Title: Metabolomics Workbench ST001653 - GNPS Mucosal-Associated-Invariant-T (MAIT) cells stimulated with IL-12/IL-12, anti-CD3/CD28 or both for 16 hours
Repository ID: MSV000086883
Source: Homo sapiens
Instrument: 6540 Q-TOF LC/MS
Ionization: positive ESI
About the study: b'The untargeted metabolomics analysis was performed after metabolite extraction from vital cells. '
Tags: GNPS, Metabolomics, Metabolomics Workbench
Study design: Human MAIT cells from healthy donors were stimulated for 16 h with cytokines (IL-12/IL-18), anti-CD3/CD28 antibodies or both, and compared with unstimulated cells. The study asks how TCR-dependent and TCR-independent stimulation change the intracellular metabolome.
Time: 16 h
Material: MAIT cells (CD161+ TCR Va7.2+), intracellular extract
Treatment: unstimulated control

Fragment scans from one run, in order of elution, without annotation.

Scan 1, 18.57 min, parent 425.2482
425.245  1.00
82.945  0.06
171.135  0.05
381.721  0.04
191.127  0.04
146.910  0.04
380.292  0.04
90.974  0.03
353.224  0.03
163.069  0.03
273.127  0.03
391.145  0.03
127.076  0.03
337.280  0.03
348.116  0.02
341.097  0.02
165.008  0.02
95.085  0.02
291.924  0.02
203.054  0.02
317.200  0.02

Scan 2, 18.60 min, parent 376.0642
171.137  1.00
319.998  0.83
376.063  0.33
106.085  0.32
80.947  0.24
310.863  0.24
262.125  0.22
153.064  0.21
149.070  0.18
64.975  0.18
247.062  0.17
127.112  0.14
96.920  0.13
276.172  0.13
125.093  0.12
233.048  0.11
221.039  0.10
285.081  0.10
249.146  0.10
183.060  0.09
89.062  0.09
133.085  0.08

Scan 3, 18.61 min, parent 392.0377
171.138  1.00
361.230  0.55
173.116  0.40
102.090  0.33
89.058  0.32
375.211  0.28
134.059  0.24
359.161  0.22
374.105  0.21
113.059  0.18
319.199  0.17
290.996  0.15
344.222  0.14
376.284  0.14
177.112  0.12
343.221  0.12
362.405  0.12
359.703  0.10
321.108  0.10
347.310  0.09
375.158  0.09
137.054  0.08

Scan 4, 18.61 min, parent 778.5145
171.137  1.00
778.516  0.80
89.058  0.17
761.492  0.15
295.149  0.14
131.104  0.14
90.974  0.14
215.164  0.13
492.267  0.12
516.854  0.11
351.237  0.08
750.168  0.07
763.492  0.06
103.074  0.06
763.523  0.06
764.954  0.06
348.237  0.06
382.835  0.06
629.080  0.06
752.112  0.05
230.144  0.05
480.163  0.05

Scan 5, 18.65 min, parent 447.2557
447.253  1.00
90.976  0.05
238.128  0.05
106.950  0.05
178.131  0.04
67.017  0.03
81.070  0.03
280.109  0.03
158.964  0.03
204.109  0.03
243.175  0.03
95.085  0.03
162.098  0.03
94.037  0.03
387.211  0.03
396.239  0.02
397.220  0.02
344.142  0.02
145.080  0.02
407.312  0.02
349.172  0.02
282.801  0.02

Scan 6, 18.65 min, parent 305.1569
305.158  1.00
193.083  0.08
274.101  0.07
133.099  0.06
169.100  0.05
90.974  0.02
223.826  0.01
137.001  0.01
118.917  0.01
149.888  0.01
266.878  0.01
169.136  0.01

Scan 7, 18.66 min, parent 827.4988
827.498  1.00
547.831  0.07
226.947  0.05
420.892  0.05
761.333  0.05
298.115  0.05
419.780  0.05
624.770  0.05
434.220  0.05
781.815  0.04
785.557  0.04
421.964  0.04
726.805  0.04
792.436  0.03
623.702  0.03
578.813  0.02
569.932  0.02
624.849  0.02
546.805  0.02
344.225  0.02
418.873  0.02
699.278  0.02

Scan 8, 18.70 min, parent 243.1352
243.134  1.00
69.070  0.76
224.002  0.56
125.025  0.30
174.092  0.18
84.953  0.18
212.177  0.03
109.102  0.02

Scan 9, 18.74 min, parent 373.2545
373.256  1.00
320.001  0.16
80.948  0.09
343.168  0.08
87.045  0.07
246.104  0.07
315.190  0.06
317.165  0.06
207.135  0.05
294.227  0.05
335.961  0.04
78.983  0.04
343.215  0.04
357.197  0.03
257.112  0.03
258.066  0.03
313.174  0.02
333.128  0.02
357.090  0.02
295.061  0.02
81.080  0.01
125.019  0.01

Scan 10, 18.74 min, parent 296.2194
112.122  1.00
98.070  0.54
90.975  0.48
224.091  0.45
84.080  0.39
93.028  0.38
85.099  0.34
191.103  0.29
99.017  0.26
169.892  0.20
123.947  0.11
221.997  0.07
123.104  0.06
242.258  0.06
272.747  0.05
84.119  0.05
91.006  0.04
249.836  0.04
150.117  0.03
240.864  0.02
224.159  0.02

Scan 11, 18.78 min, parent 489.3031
489.302  1.00
171.137  0.08
454.762  0.06
447.256  0.05
225.073  0.03
89.058  0.03
67.014  0.02
282.110  0.02
334.829  0.02
355.798  0.02
200.947  0.02
304.166  0.02
147.089  0.02
208.088  0.02
467.691  0.02
256.159  0.02
461.768  0.02
73.030  0.02
226.950  0.01
144.073  0.01
80.946  0.01
375.220  0.01

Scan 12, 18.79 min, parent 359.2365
359.240  1.00
136.063  0.55
264.126  0.33
327.219  0.30
214.118  0.25
284.217  0.19
191.143  0.18
133.060  0.17
344.254  0.13
116.052  0.10
144.140  0.09
184.891  0.08
322.158  0.06
307.102  0.05
264.174  0.04
319.342  0.03
159.207  0.03
327.299  0.02
279.714  0.01

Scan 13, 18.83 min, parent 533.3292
533.328  1.00
505.948  0.04
89.060  0.03
501.596  0.03
172.141  0.02
338.997  0.02
472.362  0.02
104.066  0.02
236.055  0.02
262.916  0.02
103.039  0.02
179.119  0.01
200.952  0.01
272.939  0.01
505.796  0.01
511.295  0.01
64.977  0.01
171.137  0.01
399.418  0.01
421.769  0.01
398.800  0.01

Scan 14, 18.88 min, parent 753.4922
753.495  1.00
89.061  0.11
685.976  0.06
601.805  0.05
356.907  0.05
727.428  0.05
688.391  0.05
415.061  0.04
398.897  0.04
493.892  0.04
663.719  0.03
217.120  0.03
354.891  0.03
617.536  0.03
673.438  0.03
120.874  0.03
362.274  0.03
196.175  0.02
685.849  0.02
672.557  0.02
417.341  0.02
633.407  0.02

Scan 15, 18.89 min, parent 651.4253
651.427  1.00
503.814  0.12
122.059  0.08
593.301  0.06
619.271  0.06
263.118  0.05
203.175  0.05
133.087  0.05
614.822  0.05
242.923  0.05
597.744  0.04
125.055  0.04
564.349  0.04
359.204  0.04
353.190  0.03
189.109  0.03
315.670  0.03
213.108  0.03
380.947  0.03
417.095  0.02
554.932  0.02
487.509  0.02

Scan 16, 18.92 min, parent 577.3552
577.355  1.00
90.975  0.02
555.288  0.02
328.088  0.02
181.106  0.02
479.260  0.01
453.514  0.01
513.009  0.01
359.164  0.01
525.790  0.01
509.391  0.01
410.215  0.01
224.122  0.01
89.060  0.01
340.882  0.01
221.221  0.01
420.231  0.01
492.317  0.01
521.775  0.01
418.212  0.01

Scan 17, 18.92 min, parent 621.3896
621.382  1.00
183.064  0.04
598.665  0.04
593.341  0.03
233.157  0.03
109.026  0.03
586.853  0.03
216.927  0.02
255.087  0.02
417.343  0.02
599.690  0.02
457.217  0.02
599.346  0.02
332.947  0.02
605.850  0.02
569.991  0.02
378.241  0.02
398.274  0.02
616.388  0.02
343.127  0.02
417.864  0.02
492.207  0.02

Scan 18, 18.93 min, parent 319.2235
319.224  1.00
301.177  0.75
233.070  0.61
280.227  0.54
156.061  0.46
93.069  0.25
255.200  0.22
272.887  0.16
255.782  0.07

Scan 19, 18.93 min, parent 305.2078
305.208  1.00
213.241  0.36
116.053  0.36
289.217  0.27
80.945  0.27
95.086  0.24
245.229  0.23
157.881  0.20
145.123  0.19
90.975  0.08
219.278  0.07
289.250  0.05
137.175  0.03
157.913  0.02
260.233  0.02
289.285  0.02

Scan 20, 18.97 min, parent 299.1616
299.162  1.00
266.247  0.47
200.880  0.33
96.923  0.18
283.167  0.17
80.946  0.06
260.314  0.04
228.777  0.04

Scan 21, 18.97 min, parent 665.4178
665.414  1.00
631.387  0.04
189.128  0.04
642.356  0.04
490.263  0.04
375.202  0.03
633.848  0.03
402.311  0.03
89.058  0.02
332.172  0.02
494.265  0.02
191.128  0.02
570.348  0.02
467.197  0.02
521.288  0.02
90.974  0.01
171.137  0.01
521.684  0.01
422.020  0.01
609.257  0.01
592.323  0.01
248.167  0.01

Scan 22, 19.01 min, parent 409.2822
409.282  1.00
142.025  0.42
80.947  0.21
243.159  0.21
306.220  0.17
308.224  0.16
193.121  0.13
375.197  0.12
208.888  0.12
199.169  0.12
171.137  0.12
296.151  0.12
296.295  0.12
351.278  0.12
101.092  0.11
322.310  0.10
153.051  0.10
394.106  0.09
102.093  0.09
341.108  0.09
381.231  0.08
90.974  0.07

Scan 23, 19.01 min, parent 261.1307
261.130  1.00
107.085  0.08
189.090  0.08
244.177  0.03
141.062  0.02
62.926  0.01
244.198  0.01

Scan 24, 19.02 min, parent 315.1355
254.247  1.00
90.974  0.63
80.947  0.47
212.234  0.37
285.142  0.31
218.034  0.15
152.803  0.11
228.260  0.08
80.971  0.04

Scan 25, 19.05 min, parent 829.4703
829.470  1.00
417.223  0.04
418.234  0.02
226.954  0.02
476.264  0.02
626.836  0.01
153.015  0.01
434.231  0.01
200.951  0.01
317.169  0.01
431.166  0.01
420.882  0.01
169.046  0.01
386.193  0.01
774.401  0.01
595.318  0.01
542.807  0.01
96.921  0.01
767.592  0.01
773.400  0.01
254.161  0.01
361.225  0.01

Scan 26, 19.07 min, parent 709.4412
709.443  1.00
674.916  0.10
675.408  0.06
365.086  0.06
251.137  0.04
172.136  0.04
323.042  0.04
302.936  0.04
703.329  0.04
171.133  0.04
681.902  0.03
197.071  0.03
676.374  0.03
508.774  0.03
528.802  0.02
553.663  0.02
512.842  0.02
675.059  0.02
575.791  0.02
595.867  0.02
705.948  0.02
506.832  0.02

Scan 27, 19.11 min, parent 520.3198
520.321  1.00
145.123  0.09
209.077  0.09
500.253  0.09
191.126  0.08
67.015  0.07
415.133  0.07
89.060  0.06
87.046  0.05
318.793  0.05
483.262  0.05
317.210  0.05
506.617  0.05
178.114  0.05
124.041  0.05
500.948  0.05
133.086  0.04
406.050  0.04
491.368  0.04
103.078  0.04
396.218  0.04
131.107  0.04

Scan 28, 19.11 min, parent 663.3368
663.334  1.00
630.383  0.14
89.057  0.10
636.611  0.07
631.880  0.06
133.086  0.06
629.368  0.06
393.311  0.05
619.401  0.05
630.880  0.04
320.181  0.04
103.041  0.04
131.106  0.04
634.370  0.04
582.670  0.04
204.183  0.03
631.381  0.03
640.374  0.03
101.058  0.03
503.232  0.03
348.954  0.03
123.040  0.03

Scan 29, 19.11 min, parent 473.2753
473.270  1.00
89.060  0.13
67.015  0.13
425.744  0.13
441.797  0.09
418.233  0.08
81.031  0.08
446.270  0.07
447.266  0.07
85.064  0.07
425.257  0.07
82.946  0.06
143.105  0.06
101.057  0.05
206.046  0.05
426.743  0.05
291.153  0.05
317.207  0.04
457.425  0.04
64.976  0.04
432.743  0.03
443.799  0.03

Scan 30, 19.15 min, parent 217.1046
217.102  1.00
143.072  0.38
106.073  0.36
121.099  0.32
159.117  0.32
136.115  0.30
179.036  0.27
81.949  0.09
106.096  0.07
161.026  0.06
73.060  0.03
143.136  0.02
179.106  0.02
